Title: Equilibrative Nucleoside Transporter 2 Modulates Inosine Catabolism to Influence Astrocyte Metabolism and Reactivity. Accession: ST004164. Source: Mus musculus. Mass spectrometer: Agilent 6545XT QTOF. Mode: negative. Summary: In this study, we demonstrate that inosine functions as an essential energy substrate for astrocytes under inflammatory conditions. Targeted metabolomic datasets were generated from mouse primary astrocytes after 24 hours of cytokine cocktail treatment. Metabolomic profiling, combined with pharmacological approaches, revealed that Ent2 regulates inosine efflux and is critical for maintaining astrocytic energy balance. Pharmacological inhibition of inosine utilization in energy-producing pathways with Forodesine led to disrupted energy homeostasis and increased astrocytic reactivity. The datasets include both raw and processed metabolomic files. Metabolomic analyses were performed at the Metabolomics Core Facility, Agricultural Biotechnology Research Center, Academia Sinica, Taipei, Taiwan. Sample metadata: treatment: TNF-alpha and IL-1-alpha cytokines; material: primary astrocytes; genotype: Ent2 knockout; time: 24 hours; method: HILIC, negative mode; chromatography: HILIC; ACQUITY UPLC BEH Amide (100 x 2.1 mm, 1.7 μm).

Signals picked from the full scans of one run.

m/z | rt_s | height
238.0 | 333 | 7.1e2
338.1 | 335 | 2.6e3
73.0 | 335 | 9.1e2
117.0 | 335 | 1.1e3
73.0 | 335 | 1.0e3
85.0 | 336 | 4.0e2
189.0 | 338 | 8.4e2
83.0 | 338 | 7.1e2
145.0 | 338 | 6.3e2
101.0 | 339 | 3.9e3
147.0 | 339 | 1.6e3
57.0 | 339 | 5.4e2
726.2 | 340 | 2.7e3
362.6 | 340 | 1.9e3
103.0 | 340 | 7.4e2
363.1 | 340 | 6.0e2
340.6 | 340 | 5.6e2
403.0 | 342 | 2.3e3
111.0 | 343 | 1.3e4
88.0 | 343 | 4.5e2
123.0 | 343 | 4.5e2
85.0 | 343 | 1.1e4
168.0 | 343 | 5.5e3
67.0 | 343 | 4.5e2
191.0 | 344 | 1.7e4
242.1 | 344 | 1.0e3
59.0 | 344 | 4.8e2
610.1 | 344 | 5.9e2
280.0 | 344 | 5.7e2
87.0 | 345 | 1.9e4
173.0 | 345 | 4.4e2
85.0 | 345 | 1.1e4
129.0 | 346 | 2.7e3
294.0 | 347 | 5.4e2
337.0 | 348 | 8.1e2
192.0 | 348 | 1.0e3
174.9 | 348 | 9.5e2
112.0 | 348 | 6.8e2
295.0 | 349 | 2.2e3
592.1 | 349 | 1.3e3
173.0 | 349 | 4.1e2
259.0 | 350 | 4.4e2
234.9 | 350 | 3.9e2
579.0 | 353 | 1.3e4
402.0 | 353 | 5.1e2
320.1 | 354 | 9.3e3
302.1 | 354 | 6.4e3
240.1 | 354 | 2.5e3
110.0 | 354 | 1.9e3
426.0 | 354 | 1.0e3
528.0 | 354 | 9.6e2
588.0 | 354 | 6.3e2
506.0 | 354 | 7.1e4
216.1 | 354 | 1.1e3
217.0 | 354 | 5.1e2
158.9 | 355 | 5.0e2
543.9 | 355 | 1.4e3
194.9 | 357 | 4.5e2
273.0 | 358 | 4.0e2
234.9 | 358 | 4.5e2
174.9 | 359 | 1.1e3
294.0 | 361 | 4.1e2
436.1 | 361 | 3.1e3
85.0 | 362 | 6.1e3
442.0 | 362 | 1.5e3
259.0 | 362 | 1.2e3
422.1 | 362 | 5.0e2
173.0 | 366 | 1.0e3
59.0 | 366 | 4.7e2
197.0 | 366 | 3.9e2
190.0 | 366 | 1.1e3
154.9 | 366 | 8.2e2
165.0 | 366 | 5.8e2
403.6 | 369 | 9.8e2
483.0 | 370 | 7.5e3
306.1 | 370 | 1.0e3
304.1 | 370 | 5.8e2
611.1 | 370 | 4.5e4
305.1 | 370 | 2.7e3
272.1 | 370 | 1.4e3
305.6 | 370 | 6.4e2
742.1 | 370 | 5.9e2
128.0 | 370 | 5.5e2
667.1 | 370 | 4.4e2
649.1 | 371 | 9.7e2
633.1 | 371 | 6.5e2
85.0 | 376 | 3.1e3
98.9 | 376 | 8.8e3
79.0 | 379 | 7.0e3
100.9 | 379 | 2.5e3
535.1 | 379 | 8.5e2
85.0 | 381 | 3.0e3
174.9 | 381 | 4.0e2
482.0 | 381 | 2.2e3
192.0 | 382 | 4.4e2
77.0 | 382 | 1.4e3
145.1 | 386 | 1.6e3
79.0 | 389 | 6.4e3
295.0 | 389 | 1.0e3
192.0 | 389 | 4.5e2
